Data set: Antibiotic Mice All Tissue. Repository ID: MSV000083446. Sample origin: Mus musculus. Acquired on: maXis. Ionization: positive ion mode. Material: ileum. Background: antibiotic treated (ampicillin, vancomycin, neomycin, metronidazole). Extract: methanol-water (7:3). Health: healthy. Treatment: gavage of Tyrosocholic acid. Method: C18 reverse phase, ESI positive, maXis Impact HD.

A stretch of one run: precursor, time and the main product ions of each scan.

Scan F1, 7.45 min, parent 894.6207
104.106 | 122
178.109 | 31
184.069 | 48
217.116 | 41
487.275 | 149
488.284 | 67
491.282 | 33
546.269 | 78
546.351 | 999
547.352 | 256
548.367 | 45

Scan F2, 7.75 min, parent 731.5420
86.096 | 38
98.987 | 24
184.072 | 596
224.084 | 20
249.154 | 25
357.239 | 60
375.249 | 32
375.287 | 23
377.131 | 23
377.265 | 999
378.270 | 251
379.278 | 54
401.264 | 69
453.214 | 20
700.544 | 20
728.476 | 24

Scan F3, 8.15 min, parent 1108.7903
146.983 | 49
353.261 | 35
498.298 | 25
597.482 | 28
642.392 | 32
721.481 | 87
722.496 | 45
780.443 | 53
780.547 | 999
781.438 | 50
781.561 | 510
782.573 | 435
783.565 | 171
784.565 | 39

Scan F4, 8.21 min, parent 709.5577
184.073 | 21
353.266 | 999
354.269 | 225
355.271 | 28
377.264 | 48
379.281 | 733
380.284 | 156
381.287 | 31

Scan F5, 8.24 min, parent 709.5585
184.073 | 57
185.069 | 34
349.216 | 38
351.248 | 29
353.264 | 999
354.267 | 167
355.269 | 35
378.263 | 23
379.215 | 25
379.280 | 820
380.283 | 168

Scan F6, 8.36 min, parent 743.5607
107.088 | 48
109.103 | 42
116.065 | 73
150.132 | 45
163.076 | 47
184.074 | 501
185.076 | 43
263.129 | 41
302.867 | 45
337.286 | 40
355.210 | 39
379.289 | 59
382.288 | 77
385.174 | 74
404.270 | 50
405.291 | 55
461.366 | 41
479.298 | 41
601.504 | 52
603.522 | 53
604.542 | 41
741.488 | 39
743.564 | 999

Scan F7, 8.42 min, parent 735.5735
184.073 | 999
185.080 | 62
186.086 | 28
209.033 | 22
339.220 | 30
377.236 | 21
377.267 | 61
379.221 | 38
379.279 | 763
380.285 | 145
468.371 | 21
496.347 | 22

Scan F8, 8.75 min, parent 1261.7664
186.074 | 49
204.089 | 217
305.960 | 20
366.058 | 22
366.138 | 999
367.138 | 114
368.145 | 50
572.520 | 32

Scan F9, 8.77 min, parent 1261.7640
186.077 | 61
204.086 | 173
205.090 | 25
366.138 | 999
367.139 | 143
368.146 | 34
528.193 | 21
572.522 | 23

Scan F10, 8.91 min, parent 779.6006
133.082 | 38
146.979 | 61
184.071 | 999
201.053 | 29
289.226 | 35
351.230 | 36
381.150 | 30
381.298 | 150
382.296 | 34
383.269 | 41
386.282 | 32
421.236 | 51
421.287 | 996
422.224 | 31
422.293 | 263
423.293 | 52
523.475 | 32
597.462 | 50
598.482 | 49
721.484 | 38

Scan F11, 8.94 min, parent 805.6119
86.096 | 30
89.064 | 21
140.070 | 21
146.976 | 34
184.073 | 999
185.077 | 47
381.270 | 25
381.305 | 29
447.226 | 35
447.308 | 765
448.267 | 47
448.307 | 117
449.317 | 34
747.509 | 28

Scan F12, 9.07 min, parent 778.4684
131.054 | 58
146.982 | 41
148.126 | 29
161.115 | 37
165.088 | 92
179.048 | 36
184.036 | 34
184.073 | 999
185.068 | 29
205.094 | 33
229.069 | 36
247.068 | 50
253.206 | 29
275.066 | 193
350.103 | 100
597.484 | 84
721.464 | 35

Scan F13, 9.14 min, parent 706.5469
101.101 | 85
115.078 | 55
181.115 | 55
184.073 | 999
185.053 | 58
185.075 | 106
186.076 | 88
264.268 | 112
265.253 | 80
282.232 | 56
282.276 | 127
398.193 | 65
526.505 | 60
527.472 | 60

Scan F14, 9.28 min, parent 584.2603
119.083 | 25
121.100 | 23
135.092 | 24
158.102 | 23
159.116 | 26
163.116 | 38
171.122 | 26
183.047 | 24
197.083 | 43
198.098 | 23
213.101 | 29
223.144 | 24
226.103 | 33
227.120 | 33
228.132 | 23
239.101 | 37
240.119 | 37
241.130 | 25
269.076 | 23
269.104 | 61
271.116 | 50
283.100 | 23
286.130 | 304
287.131 | 36
298.130 | 32
299.141 | 999
299.278 | 24
300.107 | 42
300.141 | 141
326.349 | 29
377.325 | 23

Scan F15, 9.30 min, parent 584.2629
211.078 | 22
225.106 | 21
227.118 | 69
239.116 | 24
267.116 | 23
269.104 | 37
271.108 | 57
271.140 | 21
286.129 | 218
287.136 | 22
297.123 | 28
299.139 | 999
300.141 | 162

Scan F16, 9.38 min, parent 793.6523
184.073 | 87
367.318 | 237
368.320 | 50
449.323 | 999
450.326 | 313
451.339 | 46
651.535 | 41

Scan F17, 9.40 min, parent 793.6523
117.067 | 31
147.078 | 27
164.008 | 25
184.074 | 173
266.852 | 23
339.274 | 25
367.257 | 38
367.318 | 238
368.314 | 104
449.169 | 48
449.227 | 33
449.322 | 999
450.277 | 32
450.323 | 333
451.322 | 33
651.538 | 27
652.522 | 35

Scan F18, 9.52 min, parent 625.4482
141.016 | 30
141.126 | 29
142.016 | 23
165.091 | 297
190.969 | 28
204.973 | 28
208.970 | 24
225.011 | 27
248.987 | 31
274.938 | 22
289.950 | 22
299.050 | 28
329.965 | 38
331.953 | 57
333.948 | 25
334.945 | 24
355.069 | 47
411.991 | 28
413.975 | 26
415.963 | 23
443.214 | 25
451.205 | 28
455.992 | 37
457.971 | 32
475.991 | 40
477.992 | 61
478.983 | 38
502.797 | 27
540.011 | 194
541.008 | 34
558.016 | 26
558.993 | 24
622.025 | 999
622.914 | 24
623.022 | 266

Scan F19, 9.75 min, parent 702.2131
86.099 | 37
97.104 | 38
142.940 | 65
167.056 | 95
184.074 | 169
208.031 | 52
223.026 | 35
223.064 | 438
224.061 | 120
225.044 | 139
239.098 | 41
267.002 | 42
281.054 | 131
285.008 | 291
286.012 | 67
287.011 | 67
297.082 | 84
299.062 | 559
300.034 | 71
300.065 | 125
303.034 | 76
341.018 | 112
355.071 | 999
356.074 | 247
357.068 | 150
358.070 | 37
358.191 | 38
359.027 | 504
360.033 | 118
361.041 | 74
371.097 | 263
372.101 | 63
373.084 | 52
429.089 | 159
430.094 | 76
524.517 | 47

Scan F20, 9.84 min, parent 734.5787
104.104 | 28
151.150 | 21
184.073 | 315
247.242 | 29
252.268 | 102
254.239 | 22
254.279 | 22
264.268 | 322
265.251 | 161
266.251 | 25
272.257 | 177
273.262 | 23
282.277 | 912
283.282 | 194
284.280 | 21
300.288 | 398
301.291 | 50
314.266 | 57
318.296 | 76
319.305 | 22
344.273 | 31
345.281 | 24
506.483 | 21
518.479 | 50
519.490 | 29
536.502 | 192
537.506 | 125
554.515 | 999
555.517 | 358
556.518 | 102
557.517 | 22
572.522 | 338
573.531 | 95
574.528 | 27

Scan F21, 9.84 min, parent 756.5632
86.098 | 23
125.010 | 24
137.123 | 27
184.072 | 999
185.073 | 54
233.943 | 20
576.506 | 23
613.524 | 24
756.559 | 505

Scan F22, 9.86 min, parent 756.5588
98.986 | 22
123.052 | 14
124.999 | 32
184.074 | 672
297.250 | 19
362.273 | 14
503.334 | 15
756.563 | 999

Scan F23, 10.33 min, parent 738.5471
116.055 | 36
226.018 | 40
261.218 | 39
261.251 | 44
281.033 | 34
290.829 | 39
370.342 | 36
559.501 | 49
574.249 | 32
576.483 | 33
581.468 | 61
636.386 | 37
738.554 | 999

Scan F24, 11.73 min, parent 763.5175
101.070 | 999
158.963 | 69
161.127 | 59
162.059 | 62
184.071 | 134
191.044 | 57
226.955 | 79
325.903 | 55
342.906 | 58
354.912 | 60
388.946 | 68
627.412 | 54
639.485 | 111

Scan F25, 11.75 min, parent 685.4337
496.266 | 6
685.433 | 999

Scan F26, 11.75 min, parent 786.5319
123.093 | 177
124.087 | 999
125.087 | 158
126.087 | 65
127.086 | 50
177.005 | 49
184.074 | 270
198.861 | 46
551.342 | 45
607.385 | 64
663.444 | 88

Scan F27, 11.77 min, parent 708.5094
128.961 | 43
132.101 | 49
135.003 | 85
363.170 | 40
382.455 | 40
439.196 | 56
440.207 | 53
495.264 | 765
496.273 | 179
497.274 | 91
498.273 | 43
549.550 | 41
551.262 | 82
551.330 | 985
551.402 | 40
552.332 | 368
553.332 | 47
583.003 | 44
607.392 | 999
607.486 | 42
608.398 | 615
609.406 | 91
639.500 | 84
640.515 | 86
663.451 | 627
664.458 | 162
665.466 | 100

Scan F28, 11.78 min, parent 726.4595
685.434 | 999
686.343 | 23
686.438 | 467
687.441 | 110

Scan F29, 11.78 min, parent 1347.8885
610.977 | 58
681.490 | 56
685.303 | 50
685.443 | 999
686.436 | 378
687.446 | 128
688.445 | 59

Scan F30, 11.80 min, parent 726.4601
685.436 | 999
686.440 | 479
687.442 | 114
726.453 | 21

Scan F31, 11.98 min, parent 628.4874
137.101 | 36
356.821 | 42
560.375 | 48
560.502 | 999
561.434 | 44
561.502 | 542
562.502 | 147
562.552 | 37
563.511 | 49

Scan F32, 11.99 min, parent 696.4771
180.148 | 33
323.076 | 31
491.055 | 37
560.498 | 999
561.502 | 259
562.506 | 123

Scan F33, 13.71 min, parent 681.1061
84.082 | 51
86.094 | 59
88.039 | 40
110.072 | 80
120.084 | 52
136.077 | 121
155.077 | 38
183.077 | 43
228.140 | 38
244.093 | 42
312.128 | 39
338.154 | 40
459.393 | 38
532.731 | 45
622.029 | 999
623.031 | 141
648.112 | 45
